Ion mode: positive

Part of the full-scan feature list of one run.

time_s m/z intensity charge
228 724.062 2.2e1 -
228 580.736 2.0e1 -
228 610.597 1.1e1 -
228 318.194 1.3e1 -
228 610.111 9.1e0 -
228 925.643 8.1e0 -
228 926.111 4.1e0 -
229 319.044 6.6e0 -
229 629.135 1.3e1 -
230 177.053 1.6e1 -
230 158.000 1.5e1 -
230 145.928 9.1e0 -
231 338.552 2.7e1 -
231 406.177 2.7e1 -
231 319.055 6.2e0 -
232 600.132 2.0e1 -
232 189.128 1.6e1 -
232 1145.295 3.8e1 -
232 302.216 1.2e1 -
232 100.511 7.1e0 -
232 556.241 4.1e0 -
233 112.018 1.2e1 -
233 592.121 2.4e1 -
234 113.967 3.8e1 -
234 114.974 7.3e0 -
235 333.044 2.0e1 -
235 627.163 3.6e1 -
235 667.088 3.5e1 -
235 649.130 1.8e1 -
235 443.159 8.1e0 -
235 445.278 4.1e0 -
236 545.038 2.6e1 -
236 556.582 9.9e0 -
236 516.144 1.9e1 -
236 668.102 7.1e0 -
237 111.989 1.6e1 -
237 116.974 4.1e0 -
237 130.971 3.5e1 -
237 117.937 6.3e0 -
237 696.048 4.2e0 -
238 158.007 1.7e1 -
238 758.205 8.1e0 -
238 223.997 3.0e0 -
239 422.164 3.3e1 -
239 111.022 2.3e1 -
240 583.159 1.1e1 -
240 100.511 8.0e0 -
240 102.091 6.1e0 -
240 355.073 9.1e0 -
241 186.962 2.8e1 -
241 610.253 2.0e1 -
241 110.018 1.2e1 -
242 139.988 8.1e0 -
242 145.929 1.0e1 -
243 141.962 3.5e1 -
243 708.068 2.4e1 -
243 588.137 1.8e1 -
243 1185.224 2.9e1 -
243 568.506 2.8e1 -
243 666.085 1.9e1 -
244 1520.306 3.7e1 -
245 479.049 3.3e1 -
245 182.989 6.5e0 -
246 304.165 9.1e0 -
246 117.964 8.1e0 -
247 141.959 2.3e1 -
248 447.103 2.0e1 -
248 566.494 1.6e1 -
248 102.011 5.1e0 -
249 158.000 1.4e1 -
249 618.073 4.0e1 -
249 587.139 3.8e1 -
249 100.509 8.1e0 -
250 1182.212 3.6e1 1
250 115.975 7.1e0 -
250 112.953 6.1e0 -
250 117.937 6.1e0 -
250 664.084 2.9e1 -
250 182.976 8.1e0 -
251 181.050 3.6e1 -
251 171.997 6.3e0 -
252 159.103 4.0e1 -
252 612.167 1.5e1 -
252 130.967 3.5e1 -
252 110.022 1.1e1 -
252 758.229 6.1e0 -
252 689.100 5.1e0 -
253 145.933 9.3e0 -
253 529.049 5.1e0 -
253 655.182 3.0e1 -
254 141.959 2.9e1 -
254 757.224 1.3e1 -
254 114.974 7.1e0 -
255 111.021 2.9e1 -
256 449.112 2.7e1 -
256 171.997 8.1e0 -
256 186.961 2.5e1 -
257 651.100 3.7e1 1
257 529.046 2.7e1 -
257 636.261 2.3e1 -
259 114.967 7.2e0 -
259 130.009 7.1e0 -
260 279.176 2.3e1 -
260 339.082 2.7e1 -
260 158.005 2.2e1 -
260 169.983 1.2e1 -
260 110.020 1.2e1 -
260 100.511 7.1e0 -
260 111.516 4.1e0 -
261 128.954 3.8e1 -
261 102.026 8.1e0 -
261 111.019 3.0e1 -
261 145.930 1.0e1 -
262 115.964 9.1e0 -
262 566.158 2.4e1 -
262 518.202 1.7e1 -
263 355.116 1.9e1 -
263 395.096 1.6e1 -
263 611.161 2.8e1 -
264 664.083 2.6e1 -
265 819.195 3.4e1 -
265 801.188 3.2e1 -
265 626.753 3.1e1 -
265 1465.302 2.0e1 -
265 657.181 1.4e1 -
265 1928.389 6.1e0 -
265 648.173 2.4e1 -
265 840.116 2.4e1 -
266 596.184 3.8e1 -
267 577.152 2.0e1 -
267 155.033 1.4e1 -
267 579.181 2.2e1 -
267 143.954 6.1e0 -
269 128.952 3.4e1 -
270 536.233 1.7e1 -
270 112.017 1.6e1 -
270 117.934 7.1e0 -
271 801.216 2.6e1 -
271 654.152 2.1e1 -
272 128.954 3.9e1 -
272 682.132 2.7e1 -
272 114.973 1.0e1 -
272 171.990 5.1e0 -
272 171.998 7.1e0 -
273 565.149 2.0e1 -
273 435.138 1.8e1 -
273 130.012 1.3e1 -
273 102.095 6.1e0 -
273 100.507 5.1e0 -
274 158.006 1.6e1 -
274 609.189 2.7e1 -
274 496.224 2.3e1 -
276 110.022 1.4e1 -
277 347.169 3.5e1 -
278 126.961 4.1e0 -
278 111.984 1.0e1 -
279 137.063 1.7e1 -
279 596.159 2.0e1 -
279 543.177 1.3e1 -
280 159.979 5.5e0 -
280 609.191 3.0e1 -
280 610.186 1.4e1 -
281 577.158 2.9e1 -
281 303.060 1.3e1 -
281 540.240 1.7e1 -
282 110.023 1.0e1 -
282 851.260 7.1e0 -
283 568.249 9.3e0 -
283 115.964 8.3e0 -
284 159.971 1.0e1 -
285 625.168 1.6e1 -
285 158.005 1.6e1 -
285 344.257 1.4e1 -
285 145.931 1.0e1 -
286 102.090 8.0e0 -
286 114.970 6.0e0 -
286 258.896 3.0e0 -
287 111.021 3.5e1 -
287 169.980 1.1e1 -
288 141.962 3.6e1 -
288 577.155 3.1e1 -
288 130.011 4.4e0 -
289 186.961 3.2e1 -
289 207.067 2.3e1 -
289 102.012 7.1e0 -
290 375.009 3.9e1 -
290 823.212 3.1e1 -
290 165.059 2.5e1 -
290 763.188 1.4e1 -
291 428.075 2.0e1 -
291 624.285 1.3e1 -
291 565.167 1.2e1 -
291 901.149 7.1e0 -
292 775.214 4.0e1 -
292 812.686 2.5e1 -
292 1625.333 2.1e1 -
292 115.968 1.4e1 -
292 870.133 9.1e0 -
292 798.159 1.9e1 -
292 1263.338 1.3e1 -
292 1596.336 1.2e1 -
293 793.204 3.4e1 -
293 817.235 9.1e0 -
293 595.173 3.7e1 -
294 607.185 1.0e1 -
294 251.192 9.1e0 -
294 130.009 6.1e0 -
295 145.931 1.4e1 -
295 851.274 8.1e0 -
295 116.982 8.1e0 -
296 301.074 2.9e1 -
296 578.160 1.4e1 -
296 207.068 3.9e1 -
296 321.083 8.1e0 -
297 742.233 1.8e1 -
297 385.141 1.1e1 -
297 137.979 5.1e0 -
297 158.004 1.9e1 -
297 581.172 1.7e1 -
297 100.508 9.1e0 -
297 258.890 4.1e0 -
298 111.982 1.2e1 -
298 149.952 6.1e0 -
298 114.973 8.1e0 -
300 110.021 1.8e1 -
300 336.199 5.1e0 -
300 578.172 2.8e1 -
300 100.510 1.2e1 -
300 258.895 6.1e0 -
300 393.222 4.1e0 -
302 158.005 1.5e1 -
302 569.327 2.3e1 -
302 112.015 1.6e1 -
303 130.012 8.1e0 -
303 589.210 2.2e1 -
304 171.996 1.0e1 -
305 142.961 4.7e0 -
305 509.135 2.3e1 -
305 139.022 6.1e0 -
306 112.016 1.7e1 -
306 149.956 5.6e0 -
306 317.035 3.7e1 -
306 158.003 1.6e1 -
306 318.030 1.5e1 -
307 596.168 1.1e1 -
307 154.993 1.0e1 -
307 139.986 1.0e1 -
307 199.984 4.1e0 -
308 787.202 1.3e1 -
309 100.513 7.1e0 -
309 113.018 3.0e0 -
309 800.181 1.3e1 -
309 102.016 7.5e0 -
311 503.205 1.9e1 -
311 433.100 1.3e1 -
312 154.993 1.7e1 -
312 156.966 1.2e1 -
312 325.147 7.1e0 -
313 186.962 3.7e1 -
313 111.522 5.9e0 -
314 236.946 8.3e0 -
315 858.196 1.3e1 -
315 102.011 7.5e0 -
316 112.015 2.3e1 -
316 177.053 6.1e0 -
317 633.093 2.2e1 -
317 496.008 2.0e1 -
317 541.133 1.2e1 -
318 631.132 1.2e1 -
318 426.028 9.1e0 -
318 830.178 3.0e1 -
318 590.089 2.3e1 -
318 766.297 6.3e0 -
320 141.961 3.9e1 -
320 158.007 1.7e1 -
321 845.234 2.6e1 -
321 195.140 1.5e1 -
321 100.511 1.3e1 -
322 523.210 5.1e0 -
322 114.975 1.1e1 -
322 107.070 3.0e0 -
323 111.517 5.1e0 -
323 211.084 3.0e0 -
325 757.187 3.0e0 -
326 520.226 1.3e1 -
327 140.995 7.1e0 -
327 492.119 6.9e0 -
327 127.975 5.1e0 -
327 125.981 2.0e0 -
327 100.016 4.1e0 -
328 111.986 1.8e1 -
328 130.013 8.1e0 -
328 116.980 3.0e0 -
329 744.221 3.3e1 -
329 149.954 8.1e0 -
330 112.963 1.1e1 -
330 741.177 7.1e0 -
331 182.980 1.0e1 -
331 177.058 7.1e0 -
331 495.155 1.8e1 -
331 491.138 9.1e0 -
331 391.276 6.1e0 -
332 186.959 3.4e1 -
332 209.080 5.1e0 -
332 100.507 9.1e0 -
333 835.281 1.7e1 -
334 110.019 1.7e1 -
334 595.294 8.1e0 -
334 716.198 7.1e0 -
335 285.175 7.1e0 -
335 111.982 1.6e1 -
336 184.990 1.0e1 -
337 101.069 3.0e0 -
338 154.998 9.1e0 -
338 169.983 1.6e1 -
338 159.973 1.2e1 -
339 112.964 1.1e1 -
340 111.988 2.2e1 -
340 171.996 1.3e1 -
340 156.972 1.1e1 -
340 114.974 7.1e0 -
341 186.962 3.4e1 -
341 567.173 3.2e1 -
341 115.966 1.4e1 -
341 111.517 9.1e0 -
341 113.014 4.1e0 -
342 691.215 3.1e1 -
342 202.955 4.1e0 -
343 159.965 1.1e1 -
343 771.214 3.6e1 -
344 111.982 1.7e1 -
344 111.524 9.2e0 -
344 482.759 3.0e0 -
345 156.979 7.1e0 -
345 190.952 3.0e0 -
345 117.936 8.1e0 -
346 141.967 3.6e1 -
346 331.087 3.3e1 -
346 213.151 2.4e1 -
346 241.882 6.4e0 -
347 330.076 2.0e1 -
347 430.030 5.1e0 -
347 158.006 1.9e1 -
347 130.005 8.1e0 -
348 110.020 1.1e1 -
348 177.057 9.1e0 -
348 113.010 5.2e0 -
348 236.162 5.1e0 -
349 169.984 1.2e1 -
349 124.961 6.1e0 -
350 391.280 3.8e0 -
351 149.953 8.6e0 -
351 100.512 1.3e1 -
352 112.017 2.9e1 -
353 137.990 5.9e0 -
353 102.507 3.0e0 -
353 237.960 2.7e1 -
354 278.988 7.1e0 -
354 165.980 4.1e0 -
354 831.229 1.5e1 -
354 121.031 1.4e1 -
354 789.329 8.1e0 -
355 358.148 3.1e1 -
356 659.201 7.1e0 -
356 143.963 6.1e0 -
357 158.001 2.0e1 -
357 110.019 1.6e1 -
357 102.090 7.1e0 -
357 303.886 5.1e0 -
357 111.986 2.4e1 -
358 527.159 5.0e0 -
360 141.965 3.4e1 -
360 169.979 1.8e1 -
360 115.970 1.6e1 -
361 102.031 5.4e0 -
362 700.197 1.7e1 -
362 145.934 1.4e1 -
363 110.022 1.7e1 -
363 159.966 1.5e1 -
363 111.519 8.1e0 -
363 115.963 1.0e1 -
364 775.214 1.8e1 -
364 154.993 1.2e1 -
364 143.966 8.1e0 -
364 112.520 6.1e0 -
367 139.024 4.1e0 -
369 169.979 1.7e1 -
369 691.210 5.1e0 -
370 145.929 1.3e1 -
371 114.972 9.1e0 -
372 159.970 1.4e1 -
372 140.961 4.1e0 -
372 557.171 2.5e1 -
372 117.970 5.1e0 -
372 643.151 4.1e0 -
373 112.515 6.0e0 -
374 182.980 1.6e1 -
374 111.518 8.1e0 -
374 950.452 3.0e0 -
374 101.503 2.0e0 -
